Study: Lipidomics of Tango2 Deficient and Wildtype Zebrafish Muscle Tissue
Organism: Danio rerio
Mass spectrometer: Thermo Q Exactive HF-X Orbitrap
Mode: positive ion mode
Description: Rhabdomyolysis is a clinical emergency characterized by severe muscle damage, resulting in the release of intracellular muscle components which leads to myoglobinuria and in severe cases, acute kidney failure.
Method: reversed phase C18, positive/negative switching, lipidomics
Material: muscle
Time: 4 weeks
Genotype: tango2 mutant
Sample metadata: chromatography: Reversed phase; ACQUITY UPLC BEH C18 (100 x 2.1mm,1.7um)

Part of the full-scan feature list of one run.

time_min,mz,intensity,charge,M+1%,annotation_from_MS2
13.04,919.6795,1.1e8,1,66,
13.04,619.4726,8.3e7,1,45,
13.04,897.6920,7.6e7,-,-,
13.04,935.6535,5.2e7,1,66,
13.06,964.7398,1.3e8,1,72,
13.06,618.6189,1.1e8,1,45,Cer 41:1;O2; C41H81NO3 [M+H-H2O]+
13.06,850.6929,5.2e7,1,63,TG 51:8; C54H88O6 [M+NH4]+
13.08,898.7288,1.4e8,1,61,PC 44:2; C52H100NO8P [M+H]+
13.08,1014.7556,9.2e7,1,74,C67H100NO6+
13.13,872.7111,3.3e8,-,-,
13.13,846.6958,6.0e7,-,-,
13.15,911.6526,1.2e8,1,65,
13.15,946.7493,5.7e7,1,68,
13.17,890.7240,4.2e9,1,64,
13.17,595.4723,1.0e9,1,45,C39H63O4+
13.17,873.6982,5.6e8,1,63,
13.17,895.6788,3.0e8,1,62,
13.19,847.6819,5.3e7,1,57,
13.24,990.7553,1.1e8,1,75,C65H100NO6+
13.24,593.4567,9.9e7,1,41,C39H61O4+
13.24,658.6499,7.4e7,1,50,Cer 44:2;O2; C44H85NO3 [M+H-H2O]+
13.24,843.7321,7.2e7,1,51,SM 44:1;O2; C49H99N2O6P [M+H]+
13.24,826.6922,6.2e7,1,56,TG 49:6; C52H88O6 [M+NH4]+
13.26,940.7393,3.3e8,1,69,TG 58:12; C61H94O6 [M+NH4]+
13.26,621.4879,1.1e8,1,45,
13.26,1040.7706,7.2e7,1,72,
13.31,632.6343,1.6e8,1,45,Cer 42:1;O2; C42H83NO3 [M+H-H2O]+
13.33,852.7082,3.6e8,1,59,TG 51:7; C54H90O6 [M+NH4]+
13.35,869.6637,6.3e7,1,59,
13.37,864.7084,6.2e8,1,64,TG 52:8; C55H90O6 [M+NH4]+
13.37,838.6925,2.5e8,1,61,TG 50:7; C53H88O6 [M+NH4]+
13.37,599.5037,1.0e8,1,43,
13.37,814.6926,8.1e7,1,61,TG 48:5; C51H88O6 [M+NH4]+
13.37,573.4880,5.9e7,-,-,
13.39,916.7396,9.7e8,1,65,
13.39,921.6945,8.8e7,1,66,
13.39,899.7127,8.6e7,1,63,
13.44,966.7555,3.3e8,1,69,C63H96O6 [M+NH4]+
13.44,878.7239,2.2e8,1,63,
13.46,840.7083,5.9e8,1,58,
13.46,871.6794,1.3e8,1,59,
13.46,545.4569,1.1e8,1,40,
13.46,823.6819,7.2e7,1,57,
13.48,571.4725,3.1e8,1,42,
13.48,849.6974,1.8e8,1,60,C55H92O6 [M+H]+
13.53,892.7397,3.3e9,1,62,TG 54:8; C57H94O6 [M+NH4]+
13.53,597.4880,7.3e8,1,42,C39H65O4+
13.53,875.7129,4.8e8,1,63,
13.53,595.4725,4.5e8,1,41,C39H63O4+
13.53,897.6946,2.3e8,1,63,
13.53,913.6688,7.5e7,1,68,
13.55,942.7552,5.4e8,1,64,TG 58:11; C61H96O6 [M+NH4]+
13.55,567.4411,7.9e7,1,41,C37H59O4+
13.57,647.5035,5.6e7,1,51,
13.59,992.7711,2.8e8,1,74,C65H98O6 [M+NH4]+
13.59,900.7444,8.3e7,-,-,C52H102NO8P [M+H]+
13.62,854.7239,6.8e8,1,61,TG 51:6; C54H92O6 [M+NH4]+
13.62,559.4723,1.5e8,1,40,C36H63O4+
13.62,837.6974,7.9e7,1,62,C54H93O6+
13.64,904.7397,1.3e8,1,65,C58H94O6 [M+NH4]+
13.66,866.7241,1.6e9,1,60,
13.66,593.4569,2.9e8,1,41,C39H61O4+
13.68,828.7084,9.2e7,1,54,TG 49:5; C52H90O6 [M+NH4]+
13.71,880.7396,6.9e8,1,59,TG 53:7; C56H94O6 [M+NH4]+
13.71,585.4881,1.3e8,1,40,C38H65O4+
13.71,863.7129,9.4e7,-,-,
13.71,885.6950,5.0e7,1,60,
13.77,816.7080,3.3e8,1,58,
13.77,901.7276,1.8e8,1,64,
13.77,923.7103,1.4e8,1,66,
13.77,790.6925,1.2e8,1,57,TG 46:3; C49H88O6 [M+NH4]+
13.77,521.4568,5.4e7,1,37,C33H61O4+
13.77,939.6845,5.2e7,1,62,
13.80,918.7551,2.0e9,1,66,
13.80,946.7591,1.4e8,1,33,
13.80,619.4723,1.2e8,1,46,
13.80,624.5071,5.5e7,-,-,
13.82,842.7237,6.6e8,1,59,C53H96NO6+
13.82,968.7710,3.2e8,1,71,C63H98O6 [M+NH4]+
13.82,930.7549,1.0e8,1,63,
13.82,547.4725,8.8e7,1,35,C35H63O4+
13.82,825.6976,6.7e7,1,58,
13.82,545.4568,6.7e7,1,45,
13.84,942.7551,4.5e8,1,66,C61H96O6 [M+NH4]+
13.89,899.7105,2.6e8,1,61,
13.89,915.6852,7.5e7,1,62,
13.89,569.4567,6.5e7,1,39,
13.91,894.7554,6.4e9,1,63,
13.91,599.5037,1.3e9,1,44,
13.91,595.4725,9.0e8,1,40,C39H63O4+
13.91,877.7286,8.2e8,1,64,
13.91,883.7367,5.7e7,1,58,
13.93,868.7398,3.3e9,1,60,TG 52:6; C55H94O6 [M+NH4]+
13.93,944.7706,7.1e8,1,64,TG 58:10; C61H98O6 [M+NH4]+
13.93,573.4881,6.7e8,1,39,
13.93,851.7129,4.0e8,1,62,
13.93,873.6947,1.1e8,1,66,C55H94O6 [M+Na]+
13.93,927.7425,6.2e7,1,70,
13.97,968.7712,3.9e8,1,70,C63H98O6 [M+NH4]+
13.97,863.6916,2.6e8,1,64,
13.97,994.7868,1.8e8,1,72,C65H104NO6+
13.97,956.7719,8.1e7,1,57,C62H102NO6+
14.00,906.7552,2.3e8,1,62,C58H96O6 [M+NH4]+
14.00,804.7081,8.4e7,1,49,TG 47:3; C50H90O6 [M+NH4]+
14.04,882.7554,1.4e9,1,61,TG 53:6; C56H96O6 [M+NH4]+
14.04,587.5037,2.8e8,1,42,C38H67O4+
14.04,865.7296,1.7e8,1,71,
14.04,559.4725,8.0e7,1,42,C36H63O4+
14.04,887.7104,7.8e7,1,63,C56H96NaO6+
14.04,585.4881,6.7e7,1,44,C38H65O4+
14.06,856.7397,7.9e8,1,61,TG 51:5; C54H94O6 [M+NH4]+
14.06,561.4883,8.9e7,1,42,C36H65O4+
14.06,839.7130,7.6e7,1,62,C54H94O6 [M+H]+
14.09,830.7238,3.0e8,1,53,
14.09,932.7710,2.8e8,1,66,C60H98O6 [M+NH4]+
14.09,982.7868,8.7e7,1,69,C64H100O6 [M+NH4]+
14.09,557.4568,6.9e7,1,42,
14.09,1022.8182,5.2e7,1,70,
14.11,920.7706,1.6e9,1,65,
14.11,903.7435,1.3e8,1,65,
14.11,792.7081,9.5e7,1,52,
14.11,925.7254,8.1e7,1,67,
14.11,996.8008,7.9e7,1,71,C65H106NO6+
14.13,970.7856,2.4e8,1,73,C63H104NO6+
14.13,621.4882,1.2e8,1,54,
14.13,577.5192,5.5e7,1,46,
14.15,547.4729,7.2e7,1,45,C35H63O4+
14.20,844.7398,1.8e9,1,60,C53H94O6 [M+NH4]+
14.20,818.7239,4.2e8,1,58,
14.20,571.4726,4.0e8,1,40,
14.20,549.4883,2.6e8,1,34,
14.20,545.4570,1.5e8,1,37,
14.20,827.7133,1.5e8,1,66,
14.20,849.6949,7.6e7,1,57,C53H94NaO6+
14.22,599.5038,8.7e8,1,42,
14.22,523.4727,6.5e7,1,39,C33H63O4+
14.24,896.7711,4.6e9,1,63,TG 54:6; C57H98O6 [M+NH4]+
14.24,870.7556,3.5e9,1,59,
14.24,597.4883,7.6e8,1,44,
14.24,879.7443,4.9e8,1,65,
14.24,853.7290,3.7e8,1,62,
14.24,901.7261,1.7e8,1,58,C57H98NaO6+
14.26,946.7869,7.5e8,1,68,
14.26,575.5039,4.7e8,1,43,C37H67O4+
14.26,875.7109,1.3e8,1,55,
14.26,929.7586,6.6e7,-,-,
14.29,647.5041,6.8e7,1,49,
14.31,972.8027,1.5e8,1,73,C63H106NO6+
14.31,905.7585,1.1e8,-,-,
14.33,832.7397,6.4e8,1,58,C52H98NO6+
14.33,908.7710,2.4e8,1,71,TG 55:7; C58H98O6 [M+NH4]+
14.33,559.4725,2.0e8,1,42,
14.33,537.4883,1.0e8,1,39,C34H65O4+
14.33,806.7241,7.1e7,1,53,C50H96NO6+
14.35,595.4726,1.6e8,1,40,
14.35,936.7763,6.2e7,-,-,
14.38,587.5038,1.3e8,1,42,
14.38,561.4886,7.3e7,1,39,
14.40,858.7555,1.4e9,1,60,TG 51:4; C54H96O6 [M+NH4]+
14.40,884.7709,1.4e9,1,63,
14.40,934.7868,2.5e8,-,-,
14.40,563.5039,1.9e8,1,39,C36H67O4+
14.40,585.4882,1.9e8,1,39,
14.40,589.5196,1.7e8,1,42,C38H69O4+
14.40,867.7444,1.3e8,-,-,C56H99O6+
14.40,841.7291,1.1e8,1,68,C54H97O6+
14.40,863.7104,6.3e7,1,57,
14.42,974.8191,1.7e8,1,67,C63H108NO6+
14.42,889.7259,6.0e7,1,71,
14.42,1024.8335,5.1e7,1,78,
14.44,950.7905,3.0e8,1,36,
14.44,998.8173,1.0e8,1,70,
14.44,960.8038,5.3e7,1,67,
14.46,922.7862,1.1e9,1,68,TG 56:7; C59H100O6 [M+NH4]+
14.46,623.5038,1.5e8,1,46,
14.46,521.4570,9.3e7,1,38,C33H62O5 [M+H-H2O]+
14.46,927.7414,6.0e7,1,71,
14.49,794.7240,1.8e8,1,54,
14.51,820.7396,4.4e8,1,57,TG 48:2; C51H94O6 [M+NH4]+
14.51,549.4884,2.4e8,1,40,C35H65O4+
14.51,547.4726,1.6e8,1,37,C35H63O4+
14.51,523.4729,7.1e7,1,39,
14.51,851.7103,5.4e7,1,64,C53H96O6 [M+Na]+
14.53,601.5188,5.9e8,1,43,
14.53,575.5038,5.2e8,-,-,
14.55,898.7866,5.0e9,1,63,TG 54:5; C57H100O6 [M+NH4]+
14.55,903.7418,1.5e8,1,68,
14.58,599.5039,1.8e9,1,42,
14.58,603.5351,5.7e8,1,45,
14.58,881.7598,3.9e8,-,-,
14.60,872.7711,4.6e9,1,62,
14.60,855.7445,3.8e8,1,62,
14.60,877.7261,1.3e8,1,58,
14.62,846.7554,1.5e9,1,58,TG 50:3; C53H96O6 [M+NH4]+
14.62,573.4882,9.7e8,1,42,
14.62,577.5195,7.2e8,1,38,C37H69O4+
14.62,829.7287,1.1e8,1,60,
14.62,649.5197,6.3e7,1,52,
14.64,948.8021,4.2e8,1,67,
14.64,551.5039,2.9e8,1,39,
14.66,625.5195,1.2e8,-,-,C41H70O5 [M+H-H2O]+
14.66,597.4882,1.2e8,1,46,
14.69,808.7398,1.4e8,1,59,
14.69,535.4727,7.3e7,1,33,C34H63O4+
14.71,886.7869,1.8e9,1,61,TG 53:4; C56H100O6 [M+NH4]+
14.71,587.5039,4.2e8,1,41,C38H67O4+
14.71,591.5353,2.3e8,1,42,C38H71O4+
14.71,563.5040,1.7e8,1,36,C36H67O4+
14.71,589.5195,1.4e8,1,40,
14.71,869.7603,1.2e8,-,-,
14.71,976.8342,1.1e8,1,73,C63H110NO6+
14.71,892.7449,6.0e7,-,-,
14.73,860.7714,1.6e9,1,60,C54H102NO6+
14.73,834.7555,4.4e8,1,60,TG 49:2; C52H96O6 [M+NH4]+
14.73,936.8026,3.0e8,1,66,C60H102O6 [M+NH4]+
14.73,565.5197,2.2e8,1,36,C36H69O4+
14.73,561.4883,1.8e8,1,43,C36H65O4+
14.73,537.4885,9.9e7,1,44,C34H65O4+
14.73,865.7262,8.8e7,1,57,C54H98NaO6+
14.73,843.7448,8.6e7,1,72,
14.73,369.3519,8.0e7,1,34,C27H45+
14.75,924.8018,8.9e8,1,66,C59H106NO6+
14.75,910.7868,3.4e8,1,63,C58H104NO6+
14.75,952.8084,1.4e8,1,32,
14.75,907.7740,8.8e7,-,-,
14.75,927.8084,7.4e7,-,-,
14.78,912.8021,4.1e8,1,58,TG 55:5; C58H102O6 [M+NH4]+
14.78,891.7418,8.0e7,-,-,
14.78,613.5197,5.8e7,1,43,C40H69O4+
14.78,626.5231,5.4e7,-,-,
14.80,962.8183,6.1e7,1,63,TG 59:8; C62H104O6 [M+NH4]+
14.84,829.7993,5.4e8,1,59,
14.84,570.5479,3.3e8,1,41,
14.87,603.5350,7.0e8,-,-,C39H71O4+
14.87,822.7554,6.8e8,1,61,TG 48:1; C51H96O6 [M+NH4]+
14.87,549.4884,6.0e8,1,40,C35H65O4+
14.87,523.4727,2.5e8,1,39,C33H63O4+
14.89,874.7870,3.8e9,1,62,
14.89,601.5196,1.5e9,1,43,C39H69O4+
14.89,796.7398,1.3e8,1,50,TG 46:0; C49H94O6 [M+NH4]+
14.91,848.7713,1.8e9,1,58,TG 50:2; C53H98O6 [M+NH4]+
14.91,575.5040,1.3e9,1,41,
14.91,879.7422,1.5e8,1,55,C55H100O6 [M+Na]+
14.91,853.7264,7.3e7,1,58,
14.93,627.5353,1.7e8,1,47,
14.93,909.7896,5.4e7,-,-,
14.95,926.8176,8.1e8,1,65,TG 56:5; C59H104O6 [M+NH4]+
14.98,900.8026,3.8e9,1,65,
14.98,599.5042,4.3e8,1,45,
14.98,605.5510,4.3e8,1,45,
14.98,883.7759,2.5e8,1,69,C57H102O6 [M+H]+
14.98,905.7578,1.5e8,1,63,
15.00,950.8186,4.7e8,1,71,
15.00,573.4885,2.9e8,1,43,
15.00,857.7602,1.3e8,-,-,
15.02,579.5353,3.0e8,1,41,
15.04,589.5197,4.1e8,1,42,C38H69O4+
15.07,862.7871,1.5e9,1,60,C54H104NO6+
15.07,836.7713,9.1e8,1,59,TG 49:1; C52H98O6 [M+NH4]+
15.07,563.5041,5.1e8,1,40,C36H67O4+
15.07,978.8493,1.3e8,-,-,TG 60:7; C63H108O6 [M+NH4]+
15.09,888.8028,1.6e9,1,61,TG 53:3; C56H102O6 [M+NH4]+
15.09,952.8332,4.4e8,1,94,
15.09,537.4885,2.8e8,1,37,C34H65O4+
15.09,810.7555,2.7e8,1,56,
15.09,591.5353,2.3e8,1,44,C38H71O4+
15.09,893.7575,9.2e7,1,72,
15.09,867.7419,7.7e7,1,67,
15.09,615.5352,6.8e7,1,47,
15.09,871.7751,5.5e7,-,-,
15.11,565.5198,2.0e8,1,42,
15.11,938.8171,1.6e8,1,68,
15.11,587.5040,9.3e7,1,41,C38H67O4+
15.11,593.5505,8.3e7,1,42,
15.11,964.8342,8.1e7,1,71,C62H106O6 [M+NH4]+
15.15,914.8186,3.9e8,1,66,TG 55:4; C58H104O6 [M+NH4]+
15.18,940.8332,1.5e8,1,70,C60H110NO6+
15.20,907.7731,1.3e8,1,60,
15.22,603.5353,1.9e9,1,44,C39H71O4+
15.24,876.8028,4.4e9,1,63,TG 52:2; C55H102O6 [M+NH4]+
15.24,577.5196,2.6e9,1,41,C37H69O4+
15.24,902.8183,2.6e9,1,64,TG 54:3; C57H104O6 [M+NH4]+
15.24,881.7579,1.7e8,1,61,
15.24,859.7753,5.4e7,-,-,C55H102O6 [M+H]+
15.27,850.7871,2.5e9,1,58,
15.27,629.5511,1.3e8,1,43,
15.27,855.7426,1.1e8,1,52,
15.27,885.7913,5.5e7,-,-,
15.29,551.5041,1.1e9,1,39,
15.29,824.7713,6.4e8,1,58,
15.36,928.8338,6.7e8,1,69,TG 56:4; C59H106O6 [M+NH4]+
15.36,633.5822,9.1e7,1,45,
15.36,1004.8651,6.3e7,1,71,C65H110O6 [M+NH4]+
15.38,864.8025,1.5e9,1,59,TG 51:1; C54H102O6 [M+NH4]+
15.38,591.5352,6.9e8,1,43,C38H71O4+
15.38,565.5196,6.2e8,1,41,C36H69O4+
15.38,978.8502,1.5e8,1,70,TG 60:7; C63H108O6 [M+NH4]+
15.38,719.6342,7.6e7,1,56,
15.38,564.5073,5.1e7,-,-,
15.40,838.7869,5.4e8,1,57,TG 49:0; C52H100O6 [M+NH4]+
15.40,607.5659,1.2e8,1,43,C39H75O4+
15.40,537.4883,7.0e7,-,-,C34H65O4+
15.42,890.8182,1.3e9,1,62,TG 53:2; C56H104O6 [M+NH4]+
15.42,954.8491,2.9e8,-,-,C61H112NO6+
15.42,589.5197,1.1e8,1,43,C38H69O4+
15.42,895.7733,9.3e7,1,73,
15.44,563.5040,1.2e8,-,-,C36H68O5 [M+H-H2O]+
15.44,980.8640,1.2e8,1,72,C63H114NO6+
15.47,956.8378,1.5e8,-,-,
15.47,869.7578,9.6e7,1,75,
15.49,916.8339,4.3e8,1,66,TG 55:3; C58H106O6 [M+NH4]+
15.49,593.5484,1.0e8,1,38,
15.49,619.5662,6.0e7,-,-,
15.51,617.5509,1.3e8,1,42,C40H73O4+
15.56,942.8493,3.6e8,1,68,C60H108O6 [M+NH4]+
15.56,369.3518,1.9e8,1,29,C27H45+
15.58,992.8650,1.1e8,1,71,
15.58,643.5663,6.5e7,1,52,
15.58,647.5976,5.9e7,1,46,
15.58,621.5820,5.8e7,1,40,C40H77O4+
15.60,631.5663,2.7e8,1,47,C41H75O4+
15.60,966.8492,1.2e8,1,67,
15.62,909.7887,1.8e8,1,63,
15.64,904.8337,2.7e9,1,63,TG 54:2; C57H106O6 [M+NH4]+
15.64,605.5505,1.6e9,1,42,
15.64,925.7630,5.0e7,1,71,
15.67,878.8181,3.0e9,1,61,TG 52:1; C55H104O6 [M+NH4]+
15.67,577.5195,7.9e8,1,41,C37H69O4+
15.67,930.8493,6.1e8,1,67,
15.67,883.7731,1.7e8,1,62,
15.67,633.5814,1.2e8,1,41,
15.67,899.7470,5.6e7,1,59,
15.69,579.5348,1.1e9,1,42,
15.69,852.8024,1.1e9,1,58,
15.69,982.8799,1.2e8,1,69,TG 60:5; C63H112O6 [M+NH4]+
15.71,857.7577,6.9e7,1,66,
15.76,956.8654,6.1e8,1,69,TG 58:4; C61H110O6 [M+NH4]+
15.76,661.6135,1.1e8,1,47,
15.76,599.5040,9.6e7,1,42,
15.78,892.8341,6.2e8,1,62,TG 53:1; C56H106O6 [M+NH4]+
15.78,593.5510,2.3e8,1,44,
15.78,657.5822,1.4e8,1,48,
15.78,1006.8813,1.2e8,1,74,
15.78,635.5980,8.3e7,1,44,
15.78,592.5389,7.1e7,-,-,
15.78,573.4884,5.5e7,1,40,
15.78,961.8197,5.5e7,1,65,
15.80,866.8184,4.0e8,1,59,
15.80,565.5198,1.5e8,1,39,C36H69O4+
15.85,619.5667,1.2e8,1,47,C40H75O4+
15.87,897.7886,5.9e7,-,-,
15.89,944.8656,3.2e8,1,68,TG 57:3; C60H110O6 [M+NH4]+
15.89,647.5978,7.0e7,1,46,
15.91,918.8499,3.9e8,1,66,TG 55:2; C58H108O6 [M+NH4]+
15.91,645.5826,9.2e7,1,47,C42H78O5 [M+H-H2O]+
15.91,621.5823,8.9e7,1,43,
15.96,970.8811,9.5e7,1,64,TG 59:4; C62H112O6 [M+NH4]+
16.02,994.8814,5.6e7,1,67,C64H112O6 [M+NH4]+
16.05,932.8655,5.8e8,1,66,TG 56:2; C59H110O6 [M+NH4]+
16.05,937.8201,5.9e7,1,62,
16.07,633.5823,2.6e8,1,43,C41H77O4+
16.09,906.8498,9.6e8,1,64,TG 54:1; C57H108O6 [M+NH4]+
16.09,958.8811,3.4e8,1,70,TG 58:3; C61H112O6 [M+NH4]+
16.09,605.5510,3.1e8,1,44,C39H73O4+
16.09,911.8047,1.1e8,1,61,
16.09,661.6133,9.3e7,1,43,
16.11,880.8339,5.3e8,1,61,TG 52:0; C55H106O6 [M+NH4]+
16.11,607.5663,3.5e8,1,43,C39H75O4+
16.11,659.5980,1.1e8,1,45,C43H79O4+
16.11,889.8232,7.6e7,1,71,
16.14,579.5352,2.8e8,1,41,
16.14,1191.1220,9.2e7,1,87,
16.14,635.5968,8.7e7,1,42,
16.14,885.7892,5.6e7,1,66,
16.16,984.8964,1.3e8,1,69,TG 60:4; C63H114O6 [M+NH4]+
16.27,946.8812,2.4e8,1,67,TG 57:2; C60H112O6 [M+NH4]+
16.29,647.5981,1.6e8,1,47,C42H79O4+
16.31,920.8656,4.0e8,1,64,TG 55:1; C58H110O6 [M+NH4]+
16.31,972.8970,7.1e7,1,67,TG 59:3; C62H114O6 [M+NH4]+
16.31,925.8205,5.0e7,1,70,
16.34,621.5825,1.6e8,1,43,C40H77O4+
16.36,894.8499,2.2e8,1,62,C56H112NO6+
16.51,960.8969,3.1e8,1,68,TG 58:2; C61H114O6 [M+NH4]+
16.51,661.6138,1.9e8,1,48,
16.51,986.9127,9.3e7,1,70,TG 60:3; C63H116O6 [M+NH4]+
16.54,934.8813,4.2e8,1,67,
16.56,939.8365,5.3e7,1,64,C59H112NaO6+
16.58,908.8657,2.6e8,1,62,TG 54:0; C57H110O6 [M+NH4]+
16.58,635.5981,1.8e8,1,45,
16.58,607.5669,7.4e7,1,44,C39H75O4+
16.72,974.9129,5.3e7,1,69,TG 59:2; C62H116O6 [M+NH4]+
16.78,948.8975,1.5e8,1,66,TG 57:1; C60H114O6 [M+NH4]+
16.81,649.6141,5.6e7,1,46,
16.83,922.8817,1.1e8,1,62,TG 55:0; C58H112O6 [M+NH4]+
16.97,988.9288,7.0e7,1,69,TG 60:2; C63H118O6 [M+NH4]+
17.03,962.9130,1.4e8,1,69,TG 58:1; C61H116O6 [M+NH4]+
17.06,663.6294,5.6e7,1,46,
17.08,936.8971,9.1e7,1,67,
18.21,760.5858,6.1e7,1,47,PC 34:1; C42H82NO8P [M+H]+
